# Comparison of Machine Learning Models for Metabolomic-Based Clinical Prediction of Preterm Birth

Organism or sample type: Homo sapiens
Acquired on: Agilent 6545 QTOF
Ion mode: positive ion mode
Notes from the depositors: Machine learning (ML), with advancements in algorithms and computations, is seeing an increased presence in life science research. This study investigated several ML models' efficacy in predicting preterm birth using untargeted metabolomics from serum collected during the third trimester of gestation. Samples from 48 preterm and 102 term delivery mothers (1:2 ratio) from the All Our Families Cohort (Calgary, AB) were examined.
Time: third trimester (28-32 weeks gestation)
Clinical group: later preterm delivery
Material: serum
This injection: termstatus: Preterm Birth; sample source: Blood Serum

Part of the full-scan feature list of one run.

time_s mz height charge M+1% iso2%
379 105.033 7.0e2 - - -
379 291.120 4.9e2 - - -
380 302.032 8.9e2 - - -
380 565.318 7.2e2 - - -
380 304.028 5.7e2 - - -
380 223.094 9.6e2 - - -
380 261.110 2.1e3 1 15 -
380 405.244 5.6e2 - - -
380 326.982 5.0e2 - - -
381 363.216 1.6e3 1 26 -
381 117.069 6.9e2 - - -
381 323.146 6.6e2 - - -
381 177.090 6.4e2 - - -
382 235.130 3.0e3 1 13 -
382 683.417 1.6e3 1 27 -
382 353.203 1.2e3 2 37 -
382 156.138 5.2e2 - - -
382 299.146 3.1e3 1 17 -
383 252.157 1.2e3 - - -
383 609.344 5.9e2 - - -
383 235.094 2.1e3 - - -
383 130.065 6.5e2 - - -
384 190.086 1.0e3 - - -
384 375.718 5.4e2 - - -
384 157.078 8.4e2 - - -
384 242.115 8.1e2 - - -
384 197.115 8.0e2 - - -
384 222.146 1.9e3 - - -
385 279.156 1.2e3 - - -
385 206.115 5.1e2 - - -
385 727.443 8.8e2 1 33 -
385 255.193 2.1e3 1 21 -
385 285.130 6.0e2 - - -
385 229.039 5.5e2 - - -
386 390.253 2.0e3 - - -
386 375.216 1.6e3 - - -
386 252.123 7.4e2 - - -
386 337.162 2.8e3 1 14 -
386 144.138 1.1e3 - - -
386 134.096 1.1e3 - - -
386 367.268 4.9e2 - - -
387 293.136 2.2e3 1 19 -
387 397.229 1.5e3 2 40 -
387 293.195 1.1e3 - - -
387 329.156 6.1e2 - - -
387 243.157 1.7e3 - - -
388 195.099 2.6e3 - - -
388 653.370 4.9e2 - - -
388 245.131 2.5e3 1 14 -
388 279.120 1.2e3 - - -
389 419.744 5.4e2 - - -
389 341.192 5.3e2 - - -
389 246.243 1.5e3 - - -
389 433.276 2.4e3 - - -
389 241.104 7.7e2 - - -
390 241.177 1.1e3 - - -
390 107.085 9.3e2 - - -
390 419.243 1.3e3 - - -
390 439.193 5.4e2 - - -
391 214.143 9.3e2 - - -
391 434.279 5.2e2 - - -
391 238.178 2.1e3 - - -
391 339.177 8.5e2 - - -
391 271.151 6.5e2 - - -
391 302.031 2.7e3 1 13 64
392 477.302 3.3e3 1 23 -
392 403.229 6.6e2 - - -
392 159.116 6.1e2 - - -
392 314.232 7.0e2 - - -
392 219.175 1.3e3 - - -
392 441.255 1.0e3 - - -
393 287.183 6.4e2 - - -
393 432.256 2.8e3 - - -
393 193.120 2.3e3 - - -
393 124.551 7.1e2 - - -
393 192.107 6.8e2 - - -
394 238.149 1.3e3 - - -
394 297.130 5.4e2 - - -
394 291.120 6.1e2 - - -
395 294.167 2.6e3 - - -
395 219.099 1.5e3 - - -
395 205.122 6.6e2 - - -
395 259.130 5.0e2 - - -
395 121.088 1.6e3 - - -
395 463.269 6.6e2 - - -
395 347.159 5.3e2 - - -
395 267.120 1.0e3 - - -
395 236.162 5.2e2 - - -
396 263.125 2.9e3 - - -
396 144.138 2.4e3 1 12 -
396 388.238 5.4e2 - - -
396 138.091 5.9e2 - - -
396 208.133 1.4e3 - - -
396 485.281 6.1e2 - - -
397 285.166 1.3e3 - - -
397 122.096 1.0e3 - - -
397 211.133 5.5e2 - - -
397 522.332 9.9e2 - - -
397 387.234 3.0e3 - - -
398 214.143 1.2e3 - - -
